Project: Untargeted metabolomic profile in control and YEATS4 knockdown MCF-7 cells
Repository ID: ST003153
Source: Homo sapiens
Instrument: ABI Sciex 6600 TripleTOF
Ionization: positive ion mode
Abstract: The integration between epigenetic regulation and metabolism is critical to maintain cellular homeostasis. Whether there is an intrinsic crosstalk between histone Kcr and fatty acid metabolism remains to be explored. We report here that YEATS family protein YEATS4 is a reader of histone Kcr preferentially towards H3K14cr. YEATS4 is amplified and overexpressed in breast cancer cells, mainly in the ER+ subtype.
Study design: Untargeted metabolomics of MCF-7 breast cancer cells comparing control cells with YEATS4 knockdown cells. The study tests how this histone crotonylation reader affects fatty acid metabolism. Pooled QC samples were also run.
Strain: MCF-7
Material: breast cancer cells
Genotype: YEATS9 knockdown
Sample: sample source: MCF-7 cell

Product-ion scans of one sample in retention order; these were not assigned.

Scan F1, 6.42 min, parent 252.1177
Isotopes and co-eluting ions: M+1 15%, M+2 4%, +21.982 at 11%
41.0388,16
43.0204,16
56.0504,16
59.0535,16
68.0522,24
69.0365,24
70.0656,16
82.0657,16
84.0470,100
85.0381,16
86.0651,32
87.0470,16
96.0454,24
98.0640,66
101.0635,24
102.0591,16
104.0723,32
110.0629,16
111.0456,16
114.0633,32
116.0713,24
124.0812,32
128.0735,32
130.0549,40
152.0745,24
170.0860,32
188.0978,40
206.1091,55

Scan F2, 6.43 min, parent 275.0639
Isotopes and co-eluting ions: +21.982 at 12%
59.0610,9
60.0480,5
69.0365,9
70.0644,9
71.0477,5
72.0844,9
81.0390,9
82.0351,5
84.0857,9
85.0317,14
86.1016,5
94.9933,14
98.0932,5
99.0588,5
104.1124,5
109.0289,9
112.0296,5
113.0031,100
114.0528,5
129.0583,5
130.0613,5
142.9690,5
146.0861,9
152.0762,5
155.0385,5
156.0779,5
160.9525,5
180.9828,9

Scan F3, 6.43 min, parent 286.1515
70.0656,100
71.0513,10
81.0364,10
84.0470,10
85.0330,19
86.0651,29
108.8851,10
111.0841,10
113.0061,10
118.0602,10
122.0778,10
123.0798,19
125.0019,10
127.0909,49
129.0726,10
130.0837,19
138.0416,10
139.0175,10
146.8771,10
153.0396,10
155.0822,19
185.0533,19
189.0976,29
208.9983,10
216.0500,10
222.0632,10
223.0969,10
240.1776,10

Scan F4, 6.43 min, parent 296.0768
43.0084,20
44.0515,40
46.0654,100
47.9919,17
71.0738,20
81.9613,20
84.0509,40
86.0976,60
87.0444,40
91.0545,20
104.1124,80
124.0985,20
127.0893,20
149.0275,40
152.9544,20
154.0200,40
193.1172,17
194.9672,17
195.1223,17
196.1602,17
197.8210,17
197.9277,17
198.0958,17
199.0444,17
199.2328,17
223.9815,20
236.9844,20
243.0590,20

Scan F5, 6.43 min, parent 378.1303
70.0667,10
84.0883,20
85.0265,10
86.0664,20
94.0274,20
97.0286,10
104.1181,10
110.0777,40
116.0652,10
122.0622,10
128.0815,10
130.0933,10
131.0649,10
134.1055,20
135.0805,20
138.0713,10
140.0750,40
141.0865,10
150.0638,10
152.0727,20
170.0915,10
177.1015,20
178.0942,20
179.1084,20
185.0973,10
223.1179,100
294.0803,20
327.2894,20

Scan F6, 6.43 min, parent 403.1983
70.0703,100
71.0714,50
115.0892,100
129.1046,50
139.0042,25
140.0833,25
141.0430,25
148.0700,25
155.0892,25
158.1035,25
159.0823,50
171.1213,25
175.1246,50
176.1210,50
181.0471,25
196.0736,25
199.1158,25
205.0894,25
214.0858,25
217.0571,25
223.1179,50
228.1271,25
231.1064,25
241.0910,50
245.1185,25
249.1416,25
286.1619,75
287.1613,50

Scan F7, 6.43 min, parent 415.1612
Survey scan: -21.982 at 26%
70.0691,12
102.0577,8
110.0718,4
116.0728,4
123.0580,8
124.0406,4
127.0877,4
136.0640,4
142.1116,4
152.0866,4
159.1000,4
170.0952,4
177.0323,4
187.1450,4
212.0713,8
226.0813,4
238.0826,4
243.1028,12
269.0794,4
270.1824,4
272.8943,4
277.0915,4
278.0843,4
295.1127,41
397.1575,8
398.1243,8
403.2386,12
415.1642,100

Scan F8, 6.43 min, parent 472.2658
70.0679,21
84.0805,11
112.0921,11
116.0728,21
127.1511,11
129.1046,53
157.0873,11
163.0650,11
171.0606,11
179.0388,11
198.1077,11
204.0924,11
209.0999,11
210.0969,11
211.1330,21
213.0918,11
214.1311,11
226.1214,32
229.0876,11
241.1325,11
244.1711,21
252.1587,11
255.1714,21
274.0517,21
295.1199,21
415.1585,43
454.3023,32
472.2666,100

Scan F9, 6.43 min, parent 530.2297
70.0656,13
141.0430,7
197.7874,7
219.0827,7
229.0918,7
243.1466,7
304.1572,7
327.2106,7
330.0870,7
331.0529,7
338.0291,7
355.0620,7
374.0476,13
379.1886,7
383.0544,7
383.9956,7
410.1624,7
411.1678,7
415.2902,7
417.2142,7
424.2391,7
428.7610,7
429.1830,7
434.8851,7
459.1679,7
468.2255,7
471.0579,7
530.2375,100

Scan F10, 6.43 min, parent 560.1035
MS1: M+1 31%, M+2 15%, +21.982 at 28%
86.0976,3
86.9827,3
97.0286,3
111.0234,3
136.0672,100
156.8831,3
184.0834,3
282.9614,3
325.0508,3
348.0816,50
353.1869,3
366.9818,3
369.0145,3
389.1822,2
390.4225,3
392.2769,2
395.8730,2
415.2043,3
428.0512,11
470.0671,3
479.9481,3
487.1487,3
493.6656,3
507.2946,3
530.2214,6
530.3573,6
543.2972,3
555.5414,3

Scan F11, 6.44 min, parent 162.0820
41.0406,4
42.0369,4
43.0194,44
44.0505,4
45.0617,8
55.0229,53
56.0503,33
57.0373,8
58.0693,12
59.0739,8
60.0827,73
62.0773,4
62.8838,4
65.0123,4
67.0530,4
68.0544,4
69.0388,4
70.0667,40
71.0512,8
74.0630,4
78.9873,8
85.0329,72
98.0625,84
100.0262,4
102.0931,53
103.0424,100
116.0742,8
130.1252,4

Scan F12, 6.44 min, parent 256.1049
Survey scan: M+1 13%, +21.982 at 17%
42.9079,9
45.0344,27
59.0523,9
60.0860,9
61.0101,9
70.0678,27
71.0785,9
82.0338,9
86.1002,36
89.0672,18
93.0866,9
98.9790,9
104.1108,51
106.0325,9
110.0687,9
113.9791,9
123.0547,45
124.0654,18
125.0033,100
126.0567,18
128.0590,9
130.0868,9
154.9386,9
159.9465,9
165.0918,9
166.0666,27
167.0133,9
184.0813,27

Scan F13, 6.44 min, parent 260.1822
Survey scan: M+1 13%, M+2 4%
46.0654,15
60.0806,4
70.0655,100
71.0607,12
84.0469,4
84.9137,4
86.0975,6
88.0884,22
97.0783,4
98.9776,11
104.1080,28
105.1142,4
110.0643,4
114.0691,13
115.0845,9
116.0742,9
125.0017,8
127.0100,6
129.1028,4
133.1015,4
156.0742,9
172.1097,16
173.0957,20
186.0831,6
198.0995,6
203.1536,6
215.1232,6
260.1815,6

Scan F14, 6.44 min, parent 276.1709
42.0333,3
44.0514,3
60.0457,35
70.0667,19
72.0856,3
74.0630,8
82.0643,3
84.0830,100
98.0736,3
100.0782,5
101.0704,5
102.0562,19
112.0890,5
115.0861,7
116.0757,7
125.0740,3
126.1025,3
128.0686,3
129.1060,16
130.0900,28
146.0809,8
147.1154,8
153.1055,5
156.0672,7
158.0981,9
175.1263,37
199.1156,7
215.1212,5

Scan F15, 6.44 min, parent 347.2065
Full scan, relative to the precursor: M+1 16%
44.0533,11
60.0479,27
70.0655,11
74.0630,27
84.0830,79
101.1086,16
102.0604,11
114.0601,16
129.1044,100
130.0916,96
131.0905,5
136.0671,5
141.0696,11
147.1171,60
153.1003,11
155.0908,11
156.0707,22
175.1263,22
183.0816,11
183.9859,11
189.1244,11
216.1427,16
218.1536,16
234.1585,16
287.1799,11
311.1822,16
329.1706,16
347.2113,16

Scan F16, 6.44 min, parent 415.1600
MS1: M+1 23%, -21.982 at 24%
47.9325,1
51.0815,1
70.0631,1
123.0563,7
130.0547,2
143.0343,5
147.1154,1
155.0873,1
156.0654,1
184.9155,1
185.0990,1
186.0869,1
195.0474,2
200.0507,1
203.0374,1
207.0704,1
212.0649,4
225.0910,2
226.0810,3
243.1047,12
269.0836,2
278.0863,2
295.1123,27
296.1151,2
358.1374,3
397.1458,4
398.1266,4
415.1609,100

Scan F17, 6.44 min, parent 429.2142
56.0524,14
70.0643,57
112.0771,14
116.0711,57
136.0572,14
143.1234,14
169.1066,14
171.0788,14
181.1131,14
197.0625,14
199.1275,14
209.0285,14
210.0783,14
212.0731,14
213.1038,28
220.0779,14
226.0768,14
231.1061,43
232.1007,14
261.2072,28
278.0301,14
282.1201,14
295.1123,43
296.1393,43
314.1494,43
332.1453,28
369.0735,28
415.1609,100

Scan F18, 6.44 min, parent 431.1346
70.0678,8
99.0559,8
108.0448,8
136.1392,8
159.0555,8
179.8010,8
196.0261,8
246.0719,8
248.1552,8
259.0810,16
280.8798,7
281.7708,7
281.9525,7
282.1768,7
283.1455,7
283.7512,7
283.9927,7
303.8897,8
311.0756,8
311.9090,8
314.1618,8
341.0430,8
363.1227,8
381.4492,8
390.4498,8
429.1418,8
429.2699,8
431.1383,100

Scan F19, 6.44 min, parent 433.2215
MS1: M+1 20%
60.9365,20
70.0643,40
77.0089,20
88.0462,20
112.0994,20
116.0711,40
126.0614,20
138.0563,20
158.1016,20
175.1263,100
181.0469,20
230.1201,20
241.0886,20
249.1391,20
255.1262,20
259.1330,20
273.1238,60
276.1819,20
282.0776,20
290.1503,20
301.1422,20
316.9279,20
318.1099,20
359.2633,20
371.1770,20
389.1928,20
397.1374,20
415.2009,40

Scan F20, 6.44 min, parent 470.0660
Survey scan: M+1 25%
54.8947,5
70.0678,11
97.0257,5
136.0654,100
140.1430,5
165.1063,5
168.8016,5
169.1048,5
176.0592,5
192.9725,5
197.0565,5
213.0833,5
250.0916,5
256.0879,5
258.1205,11
261.3162,5
271.0375,5
273.1354,5
291.9533,5
310.1147,5
330.0662,5
330.2373,5
332.1273,5
337.1559,5
341.0768,5
348.0865,39
426.0265,11
433.2068,11

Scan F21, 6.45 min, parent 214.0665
43.0424,11
56.0513,11
56.9662,23
61.0101,11
70.0667,57
71.0702,100
72.0867,11
74.0630,11
77.0385,11
86.0389,11
92.0967,11
93.0500,11
94.1117,23
95.0644,23
98.9776,23
107.0712,11
109.0346,11
111.0736,11
114.0706,11
122.0590,11
124.0921,11
124.9530,11
126.9767,23
131.9495,11
136.0277,11
142.9520,11
166.1608,11
184.1804,11

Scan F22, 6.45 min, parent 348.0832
40.9632,3
69.0364,3
74.0605,3
85.0342,3
97.0312,5
98.9874,8
136.0654,100
137.0031,3
164.9979,3
183.0854,3
348.0865,3

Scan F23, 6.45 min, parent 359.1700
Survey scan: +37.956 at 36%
63.9661,11
70.0667,21
86.0636,99
88.0172,11
97.0298,11
113.0418,11
119.0347,11
126.0141,11
128.9687,11
132.0480,11
136.0638,32
143.0865,100
153.0672,11
161.1324,11
171.0880,42
172.0784,11
176.0928,11
178.0508,11
184.0889,11
185.0990,11
187.1178,21
189.0974,42
199.1136,11
210.0600,11
211.9810,11
222.0692,11
302.1479,21
341.1183,21

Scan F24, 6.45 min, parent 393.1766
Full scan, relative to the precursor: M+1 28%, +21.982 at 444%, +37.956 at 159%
70.0667,14
72.0844,7
82.0312,14
84.0469,27
87.0561,20
101.0732,7
110.0274,20
125.0756,7
126.0614,100
129.0996,7
130.0916,7
131.0535,20
138.0596,20
143.0814,14
144.0665,7
147.1171,7
156.0356,34
161.9004,7
171.0843,7
172.0784,7
173.0624,66
186.0792,14
190.0881,34
204.0921,20
231.1104,14
262.0869,14
359.1354,14
376.2820,20

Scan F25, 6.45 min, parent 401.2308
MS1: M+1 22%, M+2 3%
70.0655,17
102.0576,5
112.0890,17
115.0891,11
116.0742,36
130.0547,9
140.0831,8
158.0963,3
175.1263,4
209.1057,2
226.1317,2
227.1261,4
238.1213,2
244.1357,2
251.1239,8
255.1577,12
256.1486,3
258.1656,10
268.1508,4
269.1298,2
286.1591,26
304.1715,30
324.1642,3
341.1910,2
342.1703,5
353.2182,3
383.2134,7
401.2285,100

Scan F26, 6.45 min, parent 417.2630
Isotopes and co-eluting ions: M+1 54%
70.0690,21
86.1002,14
112.0875,21
116.0757,21
129.0661,7
130.0884,14
140.0798,14
146.8411,7
155.0925,14
157.1136,7
170.0161,7
175.1244,28
180.2252,7
181.0998,7
189.1669,28
201.1395,7
208.1294,14
253.1815,14
258.1634,14
269.1436,14
270.2122,14
286.1591,35
287.1490,14
288.2193,21
304.1764,45
353.1971,14
383.2134,14
401.2285,100

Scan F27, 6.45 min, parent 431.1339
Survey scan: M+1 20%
86.0949,5
90.0194,5
98.9804,5
110.0687,5
116.0757,5
123.0547,5
129.1060,5
139.0339,5
144.9484,5
147.0796,5
200.1044,5
209.8095,5
245.1072,5
257.1843,5
258.8729,5
259.0742,5
270.2075,10
281.0329,5
304.1642,5
311.0979,10
312.1349,5
323.8176,5
356.9097,5
369.0573,5
390.2110,5
394.3165,5
417.2739,15
431.1383,100

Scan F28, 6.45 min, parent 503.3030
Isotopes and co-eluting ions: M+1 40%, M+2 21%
70.0678,7
101.0732,7
115.0891,13
126.0204,7
129.1076,7
147.1069,7
156.9322,7
170.0418,7
171.0163,7
183.2128,7
186.1233,13
212.1100,7
213.1346,7
217.9979,7
225.0763,7
228.1629,7
240.1033,26
244.0983,7
246.1887,20
258.1160,20
326.1612,13
329.1910,13
357.1938,13
374.2592,13
431.1354,20
485.2763,13
486.2458,13
503.3040,100

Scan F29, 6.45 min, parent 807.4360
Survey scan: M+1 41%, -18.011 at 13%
84.8930,6
87.9197,6
98.0723,6
229.8857,6
261.1277,6
265.0919,6
328.2381,6
416.0891,6
440.0992,6
503.3104,18
516.3745,6
543.7454,5
543.9453,5
545.4213,5
557.2944,6
649.3176,6
649.8119,6
674.4011,6
690.3041,6
704.7013,12
725.1086,6
728.4957,6
729.5013,6
770.0226,6
788.3779,6
798.8616,6
801.4575,12
807.4246,100

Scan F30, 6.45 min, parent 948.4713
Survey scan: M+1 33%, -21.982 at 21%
137.0228,4
201.1614,4
308.0861,4
349.1544,4
378.7313,4
403.1591,4
433.8594,4
476.0300,4
479.5658,4
500.3038,4
509.4138,4
535.1282,3
540.0616,3
544.3879,3
549.8941,4
552.8807,4
704.7125,4
721.7482,4
739.4420,4
741.9932,4
764.3899,4
803.1175,4
807.4326,26
807.9638,4
875.6120,4
883.0676,4
921.5914,4
948.4579,100
